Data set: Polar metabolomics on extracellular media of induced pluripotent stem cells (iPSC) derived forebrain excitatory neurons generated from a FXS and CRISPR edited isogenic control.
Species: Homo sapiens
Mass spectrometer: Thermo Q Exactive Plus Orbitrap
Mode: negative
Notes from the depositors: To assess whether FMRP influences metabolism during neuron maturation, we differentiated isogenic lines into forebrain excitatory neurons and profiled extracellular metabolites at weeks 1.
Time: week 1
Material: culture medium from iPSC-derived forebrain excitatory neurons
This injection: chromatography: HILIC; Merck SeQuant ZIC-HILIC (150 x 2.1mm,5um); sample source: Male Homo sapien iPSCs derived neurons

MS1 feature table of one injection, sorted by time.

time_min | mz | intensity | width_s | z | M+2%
5.45 | 158.081 | 6.8e4 | 32 | - | -
5.48 | 130.081 | 1.0e5 | 11 | - | -
5.48 | 337.017 | 5.2e4 | 10 | - | -
5.48 | 72.008 | 4.3e4 | 7 | - | -
5.48 | 178.073 | 4.2e4 | 32 | - | -
5.48 | 201.041 | 3.9e4 | 16 | - | -
5.48 | 232.134 | 3.2e4 | 4 | - | -
5.50 | 122.071 | 1.6e5 | 17 | - | -
5.50 | 134.071 | 1.6e5 | 7 | - | -
5.50 | 164.082 | 1.3e5 | 33 | - | -
5.50 | 197.058 | 7.8e4 | 7 | - | -
5.50 | 100.998 | 6.9e4 | 6 | - | -
5.50 | 92.032 | 6.6e4 | 7 | - | -
5.50 | 149.082 | 6.4e4 | 9 | - | -
5.50 | 231.100 | 5.8e4 | 5 | - | -
5.50 | 103.998 | 5.7e4 | 10 | - | -
5.50 | 141.020 | 5.6e4 | 6 | - | -
5.50 | 126.019 | 5.2e4 | 19 | - | -
5.50 | 269.080 | 4.9e4 | 4 | - | -
5.53 | 117.020 | 2.1e5 | 7 | - | -
5.53 | 165.077 | 1.6e5 | 27 | - | -
5.53 | 170.046 | 1.1e5 | 7 | - | -
5.53 | 181.051 | 8.1e4 | 7 | - | -
5.53 | 131.043 | 8.1e4 | 33 | - | -
5.53 | 123.066 | 7.8e4 | 4 | - | -
5.53 | 123.030 | 6.5e4 | 9 | - | -
5.53 | 170.071 | 5.3e4 | 7 | - | -
5.53 | 141.066 | 4.9e4 | 11 | - | -
5.53 | 119.035 | 4.8e4 | 7 | - | -
5.53 | 244.120 | 4.5e4 | 4 | - | -
5.53 | 173.065 | 4.1e4 | 7 | - | -
5.55 | 227.068 | 5.1e4 | 3 | - | -
5.55 | 124.039 | 4.4e4 | 19 | - | -
5.55 | 251.105 | 1.4e5 | 6 | - | -
5.55 | 223.073 | 1.1e5 | 12 | - | -
5.55 | 241.085 | 1.1e5 | 4 | - | -
5.55 | 239.068 | 5.0e4 | 6 | - | -
5.57 | 237.142 | 7.4e4 | 7 | - | -
5.57 | 277.071 | 7.3e4 | 4 | - | -
5.57 | 214.110 | 6.6e4 | 9 | - | -
5.58 | 434.172 | 2.1e5 | 16 | - | -
5.60 | 93.970 | 8.6e4 | 8 | - | -
5.62 | 513.146 | 7.3e4 | 7 | - | -
5.62 | 253.086 | 1.4e5 | 16 | - | -
5.62 | 293.049 | 7.2e4 | 11 | - | -
5.64 | 713.291 | 1.5e5 | 11 | - | -
5.64 | 229.084 | 1.2e5 | 13 | - | -
5.64 | 241.092 | 9.4e4 | 9 | - | -
5.65 | 251.071 | 1.3e5 | 14 | - | -
5.65 | 473.175 | 8.6e4 | 7 | - | -
5.65 | 264.100 | 5.8e4 | 4 | - | -
5.67 | 448.180 | 2.4e5 | 41 | - | -
5.67 | 240.098 | 2.1e5 | 17 | - | -
5.67 | 128.036 | 1.7e5 | 10 | - | -
5.67 | 130.099 | 1.1e5 | 11 | - | -
5.69 | 299.092 | 1.5e5 | 11 | - | -
5.69 | 81.951 | 1.0e5 | 8 | - | -
5.69 | 87.089 | 8.7e4 | 8 | - | -
5.70 | 237.042 | 1.0e5 | 11 | - | -
5.70 | 240.084 | 1.0e5 | 13 | - | -
5.71 | 93.970 | 1.5e5 | 7 | - | -
5.71 | 205.159 | 9.4e4 | 6 | - | -
5.74 | 97.162 | 1.2e5 | 14 | - | -
5.74 | 293.049 | 1.1e5 | 7 | - | -
5.76 | 190.073 | 2.6e5 | 6 | - | -
5.76 | 117.019 | 2.5e5 | 7 | - | -
5.76 | 138.066 | 2.4e5 | 6 | - | -
5.76 | 119.060 | 2.3e5 | 11 | - | -
5.76 | 200.094 | 1.9e5 | 4 | - | -
5.76 | 97.039 | 1.8e5 | 8 | - | -
5.76 | 114.018 | 1.7e5 | 56 | - | -
5.76 | 158.071 | 1.6e5 | 7 | - | -
5.76 | 76.003 | 1.4e5 | 6 | - | -
5.76 | 117.045 | 9.0e4 | 6 | - | -
5.77 | 238.107 | 9.4e4 | 7 | - | -
5.78 | 161.082 | 2.8e5 | 6 | - | -
5.78 | 214.073 | 2.5e5 | 6 | - | -
5.78 | 125.034 | 2.4e5 | 7 | - | -
5.78 | 130.074 | 2.2e5 | 11 | - | -
5.78 | 123.019 | 2.1e5 | 6 | - | -
5.78 | 228.089 | 2.0e5 | 6 | - | -
5.78 | 139.050 | 1.9e5 | 6 | - | -
5.78 | 230.104 | 1.7e5 | 4 | - | -
5.78 | 94.028 | 1.7e5 | 6 | - | -
5.78 | 255.100 | 1.3e5 | 5 | - | -
5.78 | 243.099 | 1.3e5 | 6 | - | -
5.78 | 223.073 | 1.2e5 | 5 | - | -
5.78 | 241.085 | 1.1e5 | 6 | - | -
5.78 | 137.046 | 8.2e4 | 7 | - | -
5.78 | 264.100 | 6.5e4 | 6 | - | -
5.79 | 237.206 | 1.3e5 | 10 | - | -
5.79 | 241.091 | 6.2e4 | 6 | - | -
5.79 | 337.017 | 5.8e4 | 10 | - | -
5.81 | 130.094 | 2.7e5 | 11 | - | -
5.81 | 79.953 | 1.6e5 | 25 | - | -
5.81 | 237.068 | 1.3e5 | 7 | - | -
5.81 | 140.985 | 8.3e4 | 11 | - | -
5.81 | 549.199 | 5.9e4 | 12 | - | -
5.83 | 163.112 | 7.4e4 | 19 | - | -
5.86 | 154.057 | 1.4e5 | 13 | - | -
5.86 | 513.146 | 6.9e4 | 15 | - | -
5.88 | 203.092 | 1.8e5 | 24 | - | -
5.88 | 150.038 | 1.5e5 | 14 | - | -
5.88 | 204.079 | 8.7e4 | 16 | - | -
5.88 | 218.068 | 7.5e4 | 6 | - | -
5.88 | 159.092 | 7.4e4 | 9 | - | -
5.88 | 449.183 | 4.6e4 | 16 | - | -
5.88 | 285.111 | 4.4e4 | 3 | - | -
5.88 | 221.067 | 3.7e4 | 4 | - | -
5.88 | 151.070 | 3.7e4 | 6 | - | -
5.88 | 222.078 | 9.8e4 | 24 | - | -
5.88 | 530.291 | 3.9e4 | 10 | - | -
5.90 | 130.072 | 1.2e5 | 9 | - | -
5.90 | 103.998 | 6.6e4 | 36 | - | -
5.90 | 157.086 | 5.9e4 | 11 | - | -
5.90 | 735.266 | 5.6e4 | 6 | - | -
5.90 | 256.085 | 4.5e4 | 3 | - | -
5.90 | 151.039 | 3.8e4 | 6 | - | -
5.90 | 72.992 | 3.6e4 | 6 | - | -
5.90 | 290.116 | 2.9e4 | 10 | - | -
5.93 | 142.065 | 1.2e5 | 16 | - | -
5.93 | 310.097 | 9.3e4 | 14 | - | -
5.93 | 757.254 | 8.4e4 | 10 | - | -
5.93 | 130.101 | 7.8e4 | 4 | - | -
5.93 | 180.033 | 5.4e4 | 24 | - | -
5.93 | 118.050 | 5.3e4 | 9 | - | -
5.93 | 133.991 | 3.8e4 | 7 | - | -
5.93 | 519.154 | 3.2e4 | 4 | - | -
5.93 | 419.043 | 4.1e4 | 7 | - | -
5.95 | 188.093 | 1.4e5 | 29 | - | -
5.95 | 135.044 | 6.3e4 | 10 | - | -
5.95 | 144.029 | 4.7e4 | 6 | - | -
5.95 | 407.173 | 4.6e4 | 9 | - | -
5.95 | 489.035 | 4.2e4 | 9 | - | -
5.95 | 413.053 | 4.1e4 | 9 | - | -
5.95 | 383.057 | 4.4e4 | 22 | - | -
5.95 | 223.108 | 3.1e4 | 7 | - | -
5.97 | 689.236 | 7.8e4 | 7 | 1 | -
5.97 | 130.929 | 5.9e4 | 43 | - | -
5.97 | 485.146 | 3.2e4 | 16 | - | -
5.97 | 261.088 | 3.1e4 | 23 | - | -
5.98 | 412.058 | 4.6e4 | 10 | - | -
5.98 | 579.209 | 4.0e4 | 14 | - | -
5.98 | 428.132 | 3.3e4 | 13 | - | -
6.00 | 157.076 | 6.4e4 | 21 | - | -
6.00 | 429.155 | 2.1e5 | 11 | 1 | -
6.00 | 375.135 | 5.1e4 | 11 | 1 | -
6.00 | 367.062 | 3.9e4 | 17 | - | -
6.00 | 674.252 | 3.1e4 | 10 | 1 | -
6.02 | 146.045 | 2.2e5 | 16 | - | -
6.02 | 117.020 | 2.1e5 | 7 | - | -
6.02 | 174.066 | 1.8e5 | 35 | - | -
6.02 | 158.060 | 1.7e5 | 24 | - | -
6.02 | 138.030 | 1.7e5 | 23 | - | -
6.02 | 96.008 | 1.4e5 | 49 | - | -
6.02 | 199.073 | 1.3e5 | 42 | - | -
6.02 | 151.061 | 1.1e5 | 39 | - | -
6.02 | 464.167 | 1.1e5 | 10 | - | -
6.02 | 162.030 | 9.8e4 | 25 | - | -
6.02 | 201.089 | 9.6e4 | 40 | - | -
6.02 | 176.057 | 9.5e4 | 22 | - | -
6.02 | 414.171 | 9.2e4 | 13 | - | -
6.02 | 122.071 | 9.1e4 | 43 | - | -
6.02 | 232.084 | 9.1e4 | 10 | - | -
6.02 | 158.054 | 9.0e4 | 22 | - | -
6.02 | 197.083 | 8.6e4 | 25 | - | -
6.02 | 218.104 | 8.6e4 | 23 | - | -
6.02 | 118.003 | 8.0e4 | 20 | - | -
6.02 | 149.035 | 8.0e4 | 22 | - | -
6.02 | 144.019 | 7.3e4 | 32 | - | -
6.02 | 138.019 | 7.2e4 | 59 | - | -
6.02 | 218.068 | 7.1e4 | 39 | - | -
6.02 | 79.029 | 6.8e4 | 25 | - | -
6.02 | 160.070 | 6.7e4 | 19 | - | -
6.02 | 220.084 | 6.7e4 | 5 | - | -
6.02 | 109.003 | 6.3e4 | 6 | - | -
6.02 | 187.073 | 6.2e4 | 22 | - | -
6.02 | 219.088 | 6.1e4 | 22 | - | -
6.02 | 180.077 | 6.0e4 | 33 | - | -
6.02 | 149.082 | 5.8e4 | 20 | - | -
6.02 | 253.121 | 5.7e4 | 11 | - | -
6.02 | 126.030 | 5.7e4 | 29 | - | -
6.02 | 164.065 | 5.5e4 | 36 | - | -
6.02 | 100.003 | 5.5e4 | 20 | - | -
6.02 | 254.105 | 5.4e4 | 9 | - | -
6.02 | 271.095 | 5.1e4 | 10 | - | -
6.02 | 231.100 | 5.0e4 | 4 | - | -
6.02 | 278.117 | 5.0e4 | 10 | - | -
6.02 | 245.079 | 4.9e4 | 4 | - | -
6.02 | 84.027 | 4.9e4 | 9 | - | -
6.02 | 234.100 | 4.8e4 | 4 | - | -
6.02 | 134.054 | 4.6e4 | 22 | - | -
6.02 | 227.068 | 4.6e4 | 16 | - | -
6.02 | 279.100 | 4.6e4 | 4 | - | -
6.02 | 451.137 | 4.6e4 | 11 | - | -
6.02 | 221.104 | 4.5e4 | 6 | - | -
6.02 | 165.018 | 4.3e4 | 10 | - | -
6.02 | 250.085 | 4.1e4 | 4 | - | -
6.02 | 192.066 | 4.1e4 | 14 | - | -
6.02 | 242.068 | 4.1e4 | 11 | - | -
